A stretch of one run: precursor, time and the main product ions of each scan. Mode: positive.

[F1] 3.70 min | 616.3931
210.132,5
262.129,34
362.186,52
363.190,11
376.203,11
477.986,5
489.291,13
490.295,5
540.005,11
616.393,100

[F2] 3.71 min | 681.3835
251.111,3
279.145,3
425.210,20
426.214,5
427.214,1
507.290,7
508.294,2
681.383,100

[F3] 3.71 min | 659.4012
99.015,29
111.016,48
115.048,37
143.047,100
147.094,22
161.111,19
175.077,18
193.104,25
221.137,24
257.161,19

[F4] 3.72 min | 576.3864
306.194,6
348.205,3
400.275,3
428.273,37
429.274,7
460.298,17
461.304,6
544.359,26
545.360,10
576.387,100

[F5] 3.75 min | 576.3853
306.195,4
348.207,3
416.310,3
428.273,32
429.275,10
460.301,16
461.302,5
544.359,25
545.363,10
576.387,100

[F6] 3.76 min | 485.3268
161.111,3
345.207,10
347.223,15
348.226,3
464.408,3
465.413,3
482.416,5
483.317,4
483.422,4
485.332,100

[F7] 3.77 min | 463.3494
136.051,51
153.080,13
168.081,100
169.084,12
185.109,75
186.114,9
323.223,24
324.226,5
325.240,38
326.243,10

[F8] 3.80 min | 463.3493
136.052,44
153.080,15
168.081,100
169.083,10
185.109,67
186.112,8
323.222,30
324.228,8
325.239,35
326.242,7

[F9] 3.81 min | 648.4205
210.132,5
262.128,22
263.129,5
362.188,8
376.199,8
394.212,8
408.229,10
503.309,8
616.392,7
648.419,100

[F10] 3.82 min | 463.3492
136.051,49
153.080,15
168.081,100
169.086,8
185.110,57
186.112,8
323.223,22
324.226,6
325.239,31
326.241,7

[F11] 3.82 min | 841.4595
170.096,1
397.299,2
425.207,5
426.210,2
439.225,4
444.189,1
485.328,3
667.369,2
783.336,1
841.460,100

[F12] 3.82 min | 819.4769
99.015,18
111.016,44
115.048,25
143.047,100
175.076,23
193.103,13
207.120,11
229.128,14
243.147,17
471.290,10

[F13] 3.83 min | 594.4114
100.082,2
166.063,2
210.132,100
211.135,16
224.149,13
225.151,2
240.142,2
568.144,2
569.190,6
570.180,2

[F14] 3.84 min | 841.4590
251.112,1
397.298,1
425.211,7
426.212,2
439.224,4
440.233,1
667.366,2
668.373,1
783.335,1
841.460,100

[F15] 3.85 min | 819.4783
99.015,18
111.017,40
115.048,34
143.047,100
175.077,29
193.104,15
225.132,13
229.128,20
243.145,20
471.290,10

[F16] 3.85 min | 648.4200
210.132,6
262.127,18
294.157,6
362.186,17
363.193,5
394.215,17
489.293,8
521.314,9
616.396,11
648.421,100

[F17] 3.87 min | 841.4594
222.137,1
251.110,1
425.210,9
426.215,2
439.225,3
440.230,1
535.319,1
667.364,2
668.375,1
841.459,100

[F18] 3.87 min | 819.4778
99.015,20
111.016,43
115.048,25
143.047,100
175.077,26
193.104,16
207.120,12
225.133,11
229.128,17
243.145,17

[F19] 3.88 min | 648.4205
210.132,7
262.128,24
263.133,4
294.156,4
362.187,21
394.214,15
489.290,9
521.318,9
616.395,9
648.420,100

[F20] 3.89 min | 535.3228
156.080,1
279.145,33
280.149,3
281.147,1
414.270,2
415.274,1
416.270,1
491.330,1
496.268,1
535.322,100

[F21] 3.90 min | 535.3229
156.080,1
279.145,35
280.147,6
402.294,1
416.266,1
491.330,1
496.271,1
532.389,2
533.294,1
535.322,100

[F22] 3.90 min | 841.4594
222.130,1
335.227,1
402.295,1
425.211,6
426.217,1
439.226,3
440.227,1
535.324,3
667.372,2
841.460,100

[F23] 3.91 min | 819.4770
99.015,19
111.016,39
115.049,28
143.047,100
175.076,23
193.103,12
207.122,10
225.132,12
229.127,19
243.144,19

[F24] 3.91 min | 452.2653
120.076,24
348.281,100
349.284,22
362.298,31
384.260,60
385.265,18
386.257,15
398.275,22
416.285,11
420.237,15

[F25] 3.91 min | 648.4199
210.133,7
262.129,26
294.154,7
362.186,21
394.213,19
395.218,6
489.293,10
521.317,10
616.394,11
648.419,100

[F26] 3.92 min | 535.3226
279.145,34
280.149,4
281.151,1
311.283,1
402.293,1
491.333,1
532.384,1
535.322,100

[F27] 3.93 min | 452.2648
120.076,30
348.281,100
349.285,24
362.298,29
384.260,80
385.262,19
386.258,25
398.276,28
420.236,17
422.235,12

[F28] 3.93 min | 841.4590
222.135,3
335.222,3
391.241,4
402.299,3
425.210,7
426.211,2
439.223,4
535.326,8
536.323,3
841.459,100

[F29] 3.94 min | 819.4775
75.011,13
99.014,19
111.016,38
115.048,28
143.047,100
207.123,13
225.133,16
229.131,27
243.145,20
535.324,29

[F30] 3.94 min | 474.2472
187.056,2
225.074,3
250.130,1
402.292,100
403.295,24
404.299,3
438.270,47
439.272,13
440.267,15
441.271,2

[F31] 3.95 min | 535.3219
110.979,1
279.145,35
280.148,6
281.149,1
311.286,1
491.333,1
535.322,100

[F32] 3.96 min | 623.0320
331.944,10
393.964,17
413.972,11
415.967,11
455.982,15
475.990,15
477.986,32
540.004,78
558.016,26
623.032,100

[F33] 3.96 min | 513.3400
85.033,32
95.056,28
109.074,33
137.108,34
147.093,61
161.111,100
165.106,34
207.121,35
221.137,67
311.285,48

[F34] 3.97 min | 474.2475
250.127,2
264.146,1
402.292,87
403.296,18
404.298,3
438.269,100
439.274,25
440.266,30
441.268,4
444.307,1

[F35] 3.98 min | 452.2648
120.076,21
348.282,21
384.260,100
385.263,25
386.257,29
398.276,34
399.279,9
400.273,11
416.287,10
420.238,12

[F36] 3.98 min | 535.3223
279.145,34
280.148,5
392.195,1
402.290,1
438.271,2
439.271,1
440.271,1
491.333,1
532.384,1
535.322,100

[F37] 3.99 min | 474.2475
402.292,59
403.296,13
404.299,2
438.269,100
439.273,26
440.267,31
441.270,4

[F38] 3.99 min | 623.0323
393.965,16
413.971,10
415.966,11
455.983,16
475.991,17
477.985,31
540.004,86
541.006,10
558.016,27
623.031,100

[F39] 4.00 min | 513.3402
119.059,23
147.094,47
155.085,32
161.110,100
165.105,36
207.121,23
221.136,51
311.285,65
510.319,44
511.322,34

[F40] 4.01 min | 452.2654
120.076,20
348.282,14
384.260,100
385.263,26
386.258,30
398.276,34
399.280,9
400.275,10
416.287,9
420.238,10

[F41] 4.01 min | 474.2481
402.292,54
403.295,13
404.299,2
438.269,100
439.273,26
440.268,32
441.271,4

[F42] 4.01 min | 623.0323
393.964,16
413.971,11
415.966,10
455.983,15
475.990,15
477.986,31
540.004,81
541.007,10
558.015,27
623.032,100

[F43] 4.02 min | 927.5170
402.291,8
438.270,100
439.273,25
440.267,31
441.270,7
474.247,23
475.251,6
476.244,13
477.247,3
535.323,3

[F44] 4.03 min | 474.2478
402.292,49
403.295,11
404.297,2
438.269,100
439.273,26
440.267,30
441.271,4

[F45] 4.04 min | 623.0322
331.945,10
393.964,18
413.971,13
415.967,12
455.983,17
475.990,19
477.985,34
540.004,88
558.015,28
623.032,100

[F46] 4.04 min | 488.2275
334.266,11
335.268,2
370.243,100
371.247,23
372.242,31
373.243,5
416.270,2
452.249,15
453.252,4
454.247,5

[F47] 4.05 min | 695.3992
265.127,1
279.145,4
439.226,13
440.229,3
441.230,1
521.306,2
522.311,1
695.399,100

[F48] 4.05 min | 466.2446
162.090,11
334.266,10
370.243,100
371.247,23
372.240,32
398.239,37
399.243,10
400.237,12
406.220,14
408.218,10

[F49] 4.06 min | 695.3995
265.129,1
279.145,4
280.148,1
439.226,16
440.229,4
441.232,1
521.306,2
522.309,1
695.399,100

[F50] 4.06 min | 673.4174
99.015,26
111.017,38
115.048,31
137.108,24
143.047,100
161.111,24
207.120,24
221.137,27
225.133,33
257.161,23

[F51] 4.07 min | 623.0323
331.945,10
393.964,19
413.971,12
415.968,11
455.983,17
475.990,18
477.986,35
540.004,87
558.015,28
623.032,100

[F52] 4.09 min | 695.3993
265.129,1
279.145,4
280.148,1
439.226,15
440.229,4
441.232,1
521.306,2
522.308,1
695.400,100

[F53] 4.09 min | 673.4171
99.015,26
111.017,39
115.048,33
137.108,23
143.047,100
161.111,24
207.121,27
221.138,29
225.133,35
257.161,21

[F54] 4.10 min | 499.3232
85.034,43
95.056,33
109.074,54
137.108,51
141.067,36
147.094,100
161.111,93
165.107,43
207.121,71
221.138,59

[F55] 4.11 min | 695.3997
265.128,1
279.145,4
280.149,1
439.226,16
440.230,4
441.231,1
521.306,2
522.309,1
695.399,100

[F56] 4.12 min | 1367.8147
695.400,100
695.751,1
696.146,1
696.403,47
697.405,12
698.406,2

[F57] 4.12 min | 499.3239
85.033,36
109.074,53
137.108,53
147.094,99
161.111,100
165.106,58
207.121,63
221.137,55
225.132,39
496.432,36

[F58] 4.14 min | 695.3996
265.128,1
279.145,4
280.149,1
439.226,14
440.230,4
441.232,1
521.307,2
522.311,1
695.400,100

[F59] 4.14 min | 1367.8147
695.400,100
695.752,2
695.845,1
696.147,2
696.403,58
696.758,1
697.406,15
698.407,2

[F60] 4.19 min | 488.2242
120.075,31
382.244,33
418.222,100
419.225,26
420.219,61
421.223,14
432.239,32
434.237,20
454.200,17
456.196,16

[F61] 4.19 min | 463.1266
207.015,17
223.048,65
224.049,13
225.027,86
226.028,19
281.039,34
284.997,13
299.051,100
300.052,30
301.050,15

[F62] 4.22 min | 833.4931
75.011,9
99.015,20
111.017,37
115.048,26
137.108,12
143.047,100
175.076,25
207.121,15
225.133,21
243.144,31

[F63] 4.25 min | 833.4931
99.015,18
111.017,37
115.048,26
137.108,12
143.047,100
144.050,9
175.076,27
207.121,14
225.132,22
243.145,30

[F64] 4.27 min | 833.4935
99.015,16
111.016,37
115.048,25
137.108,11
143.047,100
144.050,8
175.076,26
207.121,14
225.133,21
243.144,28

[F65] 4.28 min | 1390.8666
558.375,100
559.378,33
560.382,6
855.474,13
856.478,6
857.480,2

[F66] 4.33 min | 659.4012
85.034,18
111.016,38
115.048,32
143.047,100
147.094,17
165.105,17
175.077,25
207.120,29
225.132,23
243.144,29

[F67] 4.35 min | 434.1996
153.038,11
344.232,20
380.210,100
381.213,24
382.208,32
383.210,5
398.221,33
399.224,7
400.219,11
434.199,6

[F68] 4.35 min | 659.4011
99.015,24
111.016,43
115.049,27
141.067,17
143.046,100
147.095,17
165.106,18
207.121,35
225.133,27
243.145,35

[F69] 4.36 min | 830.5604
99.015,18
111.016,39
115.048,26
137.108,12
143.047,100
175.076,25
207.120,16
224.148,12
225.132,22
243.144,29

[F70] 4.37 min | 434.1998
153.038,14
344.232,20
345.235,5
380.210,100
381.213,25
382.208,32
383.211,5
398.222,29
399.224,7
400.219,10

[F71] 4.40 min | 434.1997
153.038,16
166.048,5
344.233,22
345.235,5
380.210,100
381.214,23
382.208,31
398.222,28
399.225,6
400.219,9

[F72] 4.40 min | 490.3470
232.115,6
244.118,5
250.128,16
251.130,4
262.134,5
278.161,8
304.251,3
444.305,11
445.306,4
490.348,100

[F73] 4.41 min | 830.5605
111.017,19
115.049,13
143.047,45
224.149,100
225.151,21
243.144,13
337.240,70
338.242,14
450.329,27
563.419,15

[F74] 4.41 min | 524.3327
105.043,2
209.062,3
244.119,2
266.102,9
284.114,22
285.120,4
312.147,7
338.236,4
478.290,11
524.333,100

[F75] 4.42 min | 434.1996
153.038,14
166.047,5
344.232,19
380.210,100
381.213,24
382.208,32
398.221,31
399.224,7
400.219,10
434.200,5

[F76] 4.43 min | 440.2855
153.039,15
344.233,12
381.214,24
382.208,100
383.210,49
384.209,23
400.220,26
404.308,72
405.311,16
440.285,16

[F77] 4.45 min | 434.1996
153.038,15
166.048,5
344.232,20
380.210,100
381.214,26
382.208,33
398.221,29
399.225,6
400.219,9
434.199,5

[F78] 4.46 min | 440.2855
153.038,5
381.213,6
382.209,28
383.210,14
384.209,9
400.219,7
401.222,3
404.307,100
405.310,27
440.286,9

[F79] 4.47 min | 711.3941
404.310,2
439.226,15
440.228,5
649.393,11
650.395,4
667.405,9
668.410,3
693.387,4
709.415,6
711.394,100

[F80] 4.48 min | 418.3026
88.045,4
120.075,15
350.297,100
351.300,24
364.314,32
365.316,9
382.325,7
386.275,16
388.273,5
400.291,6

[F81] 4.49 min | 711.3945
404.304,7
439.226,14
440.228,5
649.392,14
650.392,5
651.408,3
667.398,8
693.375,3
709.417,18
711.394,100

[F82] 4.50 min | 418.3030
120.076,14
350.297,100
351.301,23
364.313,32
365.317,8
382.324,6
386.275,22
387.278,5
388.273,7
400.291,7

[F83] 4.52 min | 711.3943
439.225,16
440.230,5
649.393,12
650.399,4
651.386,2
667.407,10
668.410,3
693.389,4
709.415,29
711.395,100

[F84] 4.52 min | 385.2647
107.060,7
119.059,5
135.093,7
145.077,7
159.096,6
343.186,6
344.252,11
350.296,100
351.300,28
385.262,12

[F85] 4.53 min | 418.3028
88.045,4
120.076,15
350.297,100
351.300,24
364.314,34
365.317,8
382.324,7
386.276,10
400.291,4
418.303,3

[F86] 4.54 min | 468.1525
358.212,45
378.194,53
394.190,32
414.172,81
415.176,19
416.170,48
430.168,100
431.171,22
432.170,72
434.175,24

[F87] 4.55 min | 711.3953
367.196,7
404.307,11
439.225,18
440.231,6
453.238,6
649.392,10
667.404,8
668.406,6
709.416,100
711.396,81

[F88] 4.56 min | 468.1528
358.212,42
378.195,58
394.190,37
414.173,79
415.176,20
416.170,47
430.168,100
431.171,25
432.170,74
434.175,23

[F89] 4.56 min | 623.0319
393.965,18
413.971,13
415.967,11
455.983,16
475.990,20
477.986,32
540.004,83
541.007,11
558.016,27
623.032,100

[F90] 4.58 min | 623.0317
393.964,18
413.971,12
415.967,12
455.984,17
475.990,19
477.985,32
540.004,86
541.006,10
558.016,26
623.032,100

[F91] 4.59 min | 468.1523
358.213,41
378.195,50
394.190,35
414.173,72
415.176,19
416.171,43
430.168,100
431.171,26
432.169,78
434.176,22

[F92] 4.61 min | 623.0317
331.944,11
393.964,19
413.970,12
415.967,14
455.983,16
475.990,17
477.986,33
540.004,93
558.016,30
623.032,100

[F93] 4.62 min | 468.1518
358.212,42
378.195,54
394.191,35
414.173,76
415.176,19
416.170,43
430.168,100
431.171,27
432.169,73
434.176,24

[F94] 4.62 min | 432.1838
169.035,8
182.044,8
360.228,93
361.231,21
362.228,5
396.206,100
397.209,26
398.203,34
399.207,5
432.184,7

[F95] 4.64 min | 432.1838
126.011,4
169.035,9
182.044,9
360.228,51
361.231,12
396.206,100
397.209,25
398.203,33
399.206,5
432.183,5

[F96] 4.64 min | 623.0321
393.965,17
413.971,11
415.968,10
455.984,15
475.990,16
477.985,31
540.004,85
541.007,11
558.016,28
623.031,100

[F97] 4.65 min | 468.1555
358.212,27
370.242,50
378.195,61
406.220,54
408.219,37
414.172,100
416.169,57
430.167,57
432.173,51
434.215,29

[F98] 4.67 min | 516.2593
362.298,100
363.301,23
398.276,94
399.279,24
400.273,28
444.303,43
445.307,11
480.281,22
481.285,6
482.280,7

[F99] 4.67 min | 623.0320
393.964,15
413.972,10
415.968,10
455.984,14
475.990,17
477.986,30
540.004,79
541.007,9
558.016,26
623.031,100

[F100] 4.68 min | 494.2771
162.091,17
362.298,44
390.293,20
398.276,100
399.279,26
400.274,31
426.271,43
428.269,12
434.253,23
436.251,16

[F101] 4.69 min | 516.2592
362.298,33
363.301,8
398.276,100
399.279,25
400.274,30
401.277,5
444.304,12
480.282,22
481.285,6
482.280,7

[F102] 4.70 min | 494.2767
162.091,14
362.298,21
398.276,100
399.279,25
400.274,29
426.272,40
427.275,11
428.270,12
434.253,19
436.251,13

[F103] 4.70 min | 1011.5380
398.276,20
444.304,15
480.282,100
481.286,27
482.280,31
483.283,8
516.259,39
517.263,11
518.257,24
519.260,7

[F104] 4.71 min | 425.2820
93.039,2
121.076,2
143.069,3
149.000,3
167.085,3
315.107,8
360.225,3
367.216,3
396.204,11
425.281,100

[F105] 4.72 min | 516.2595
362.298,19
363.302,4
398.276,100
399.279,25
400.274,29
401.277,4
444.304,7
480.282,23
481.285,6
482.280,7

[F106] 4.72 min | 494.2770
162.091,13
362.298,14
398.276,100
399.279,25
400.274,30
426.272,40
427.275,11
428.270,12
434.254,20
436.251,13

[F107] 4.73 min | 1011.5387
398.276,21
400.274,6
444.304,8
480.282,100
481.285,27
482.280,31
483.283,8
516.259,36
517.263,10
518.257,23

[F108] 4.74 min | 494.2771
162.091,12
362.298,11
398.276,100
399.279,25
400.274,29
426.272,39
427.275,10
428.270,12
434.253,16
436.251,10

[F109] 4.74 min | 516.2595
362.298,11
363.302,3
398.276,100
399.279,25
400.274,29
401.277,5
444.303,4
480.282,21
481.285,5
482.279,6

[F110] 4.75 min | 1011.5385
398.276,22
399.280,6
400.274,7
480.282,100
481.285,26
482.280,31
483.283,7
516.259,35
517.262,10
518.257,21

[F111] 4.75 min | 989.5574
398.276,27
434.254,100
435.258,23
436.251,60
437.254,16
462.249,39
464.247,24
494.276,54
495.278,16
496.274,37

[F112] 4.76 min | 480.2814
148.074,3
362.298,18
363.306,2
396.205,2
398.202,2
398.276,100
399.279,27
400.273,34
401.276,5
480.283,5

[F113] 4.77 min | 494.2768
162.091,12
362.298,9
398.276,100
399.279,25
400.274,29
426.272,42
427.276,11
428.270,12
434.253,17
436.251,11

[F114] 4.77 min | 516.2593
362.298,9
363.301,2
398.276,100
399.279,25
400.274,29
401.277,5
444.304,2
480.281,21
481.285,5
482.280,6

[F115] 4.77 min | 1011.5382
398.276,21
400.274,6
480.282,100
481.285,27
482.280,31
483.282,7
516.259,35
517.262,9
518.257,22
519.260,6

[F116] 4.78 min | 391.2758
93.040,3
95.057,4
105.041,4
109.074,6
149.000,26
193.176,3
217.180,4
235.191,2
251.033,5
391.276,100

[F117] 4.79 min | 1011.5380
398.276,25
399.279,6
400.274,7
480.281,100
481.285,27
482.280,31
483.282,8
516.259,31
517.263,8
518.256,20

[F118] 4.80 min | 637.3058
147.094,7
337.015,29
393.080,30
469.114,7
525.178,38
526.181,10
581.241,100
582.245,31
583.248,7
637.305,28

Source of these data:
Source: Moorena bouillonii
Acquired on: impact HD
Study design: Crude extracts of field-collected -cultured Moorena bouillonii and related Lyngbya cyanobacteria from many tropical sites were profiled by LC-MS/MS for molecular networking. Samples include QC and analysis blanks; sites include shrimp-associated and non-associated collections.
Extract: dichloromethane-methanol (2:1)
Shrimp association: shrimp
Setting: Saipan
Material: cyanobacterial biomass
Latitude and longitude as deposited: 15.16 N, 145.70 E
Project: Moorena bouillonii extracts
